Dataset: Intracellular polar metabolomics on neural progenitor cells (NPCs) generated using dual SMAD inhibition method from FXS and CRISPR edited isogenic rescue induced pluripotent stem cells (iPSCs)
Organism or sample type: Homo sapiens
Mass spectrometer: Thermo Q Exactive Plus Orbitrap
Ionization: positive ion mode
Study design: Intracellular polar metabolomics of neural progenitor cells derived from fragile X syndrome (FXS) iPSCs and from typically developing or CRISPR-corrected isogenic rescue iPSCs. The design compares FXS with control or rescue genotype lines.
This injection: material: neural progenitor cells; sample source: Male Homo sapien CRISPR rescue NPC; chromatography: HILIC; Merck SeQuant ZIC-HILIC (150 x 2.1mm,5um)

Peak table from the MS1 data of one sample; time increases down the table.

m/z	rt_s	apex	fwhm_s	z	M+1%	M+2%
144.102	379	2.8e5	33	-	-	-
193.097	379	2.5e5	47	-	-	-
167.154	379	2.3e5	104	-	-	-
230.149	379	1.9e5	14	-	-	-
136.087	379	1.8e5	80	-	-	-
210.196	379	1.8e5	109	-	-	-
198.123	379	1.7e5	60	-	-	-
179.118	379	1.6e5	37	-	-	-
122.071	379	1.6e5	50	-	-	-
164.118	379	1.5e5	53	-	-	-
143.154	379	1.5e5	73	-	-	-
168.113	379	1.4e5	106	-	-	-
158.040	379	1.2e5	54	-	-	-
204.179	379	1.1e5	37	-	-	-
137.082	379	1.1e5	44	-	-	-
178.097	379	8.6e4	47	-	-	-
116.126	379	8.0e4	39	-	-	-
150.112	379	6.8e4	46	-	-	-
200.139	379	6.6e4	26	-	-	-
215.139	379	6.3e4	9	-	-	-
174.102	379	6.0e4	27	-	-	-
381.078	379	5.9e4	10	-	-	-
201.160	379	5.7e4	22	-	-	-
200.237	379	5.4e4	20	-	-	-
190.143	379	5.1e4	10	-	-	-
110.073	379	4.7e4	9	-	-	-
201.123	380	2.5e5	54	-	-	-
89.108	380	1.9e5	53	-	-	-
195.106	380	1.7e5	50	-	-	-
203.139	380	1.4e5	16	-	-	-
147.076	380	8.1e4	14	-	-	-
146.129	380	7.9e4	33	-	-	-
174.038	380	7.5e4	11	-	-	-
225.123	380	7.5e4	34	-	-	-
180.087	380	7.4e4	32	-	-	-
220.133	380	7.3e4	46	-	-	-
248.233	380	7.1e4	44	-	-	-
160.061	380	6.3e4	20	-	-	-
147.055	380	6.0e4	10	-	-	-
105.099	380	5.7e4	37	-	-	-
159.149	382	1.7e5	111	-	-	-
138.066	382	1.7e5	63	-	-	-
119.118	382	1.3e5	53	-	-	-
167.118	382	1.3e5	52	-	-	-
155.154	382	1.2e5	54	-	-	-
206.129	382	9.6e4	47	-	-	-
137.107	382	9.0e4	46	-	-	-
160.901	382	6.9e4	34	-	-	-
117.139	382	6.8e4	42	-	-	-
149.107	382	5.7e4	13	-	-	-
227.139	382	5.4e4	14	-	-	-
211.144	382	5.3e4	17	-	-	-
195.076	382	4.5e4	11	-	-	-
208.144	383	2.4e5	104	-	-	-
170.129	383	2.1e5	103	-	-	-
140.082	383	1.6e5	73	-	-	-
160.097	383	1.3e5	82	-	-	-
217.118	383	1.2e5	20	-	-	-
209.092	383	1.1e5	36	-	-	-
190.097	383	1.1e5	76	-	-	-
106.099	383	9.4e4	43	-	-	-
236.139	383	6.3e4	6	-	-	-
181.133	383	4.7e4	16	-	-	-
81.045	385	4.3e5	50	-	-	-
118.091	385	2.2e5	34	-	-	-
192.113	385	2.0e5	56	-	-	-
170.092	385	1.0e5	21	-	-	-
108.045	385	1.0e5	56	-	-	-
238.086	385	8.1e4	7	-	-	-
170.064	385	7.7e4	33	-	-	-
119.049	385	7.1e4	7	-	-	-
128.107	385	6.7e4	19	-	-	-
164.128	385	5.9e4	10	-	-	-
98.072	386	4.1e5	49	-	-	-
158.129	386	3.4e5	87	-	-	-
130.086	386	3.0e5	29	-	-	-
91.055	386	2.1e5	17	-	-	-
222.108	386	1.8e5	10	-	-	-
120.091	386	1.8e5	57	-	-	-
162.050	386	1.6e5	13	-	-	-
163.108	386	1.3e5	44	-	-	-
221.074	386	1.0e5	13	-	-	-
118.093	386	9.9e4	23	-	-	-
208.108	386	8.8e4	46	-	-	-
71.061	386	7.9e4	70	-	-	-
170.096	386	7.5e4	43	-	-	-
103.123	386	7.4e4	34	-	-	-
252.191	386	7.0e4	33	-	-	-
94.045	386	6.8e4	11	-	-	-
118.099	386	6.3e4	13	-	-	-
166.072	387	4.2e5	14	-	-	-
220.040	387	1.0e5	47	-	-	-
160.108	387	9.9e4	13	-	-	-
128.090	387	8.9e4	52	-	-	-
249.144	387	8.2e4	50	-	-	-
239.248	387	7.9e4	47	-	-	-
147.149	387	7.2e4	44	-	-	-
228.232	389	1.1e5	52	-	-	-
188.054	389	8.5e4	16	-	-	-
133.133	389	6.5e4	19	-	-	-
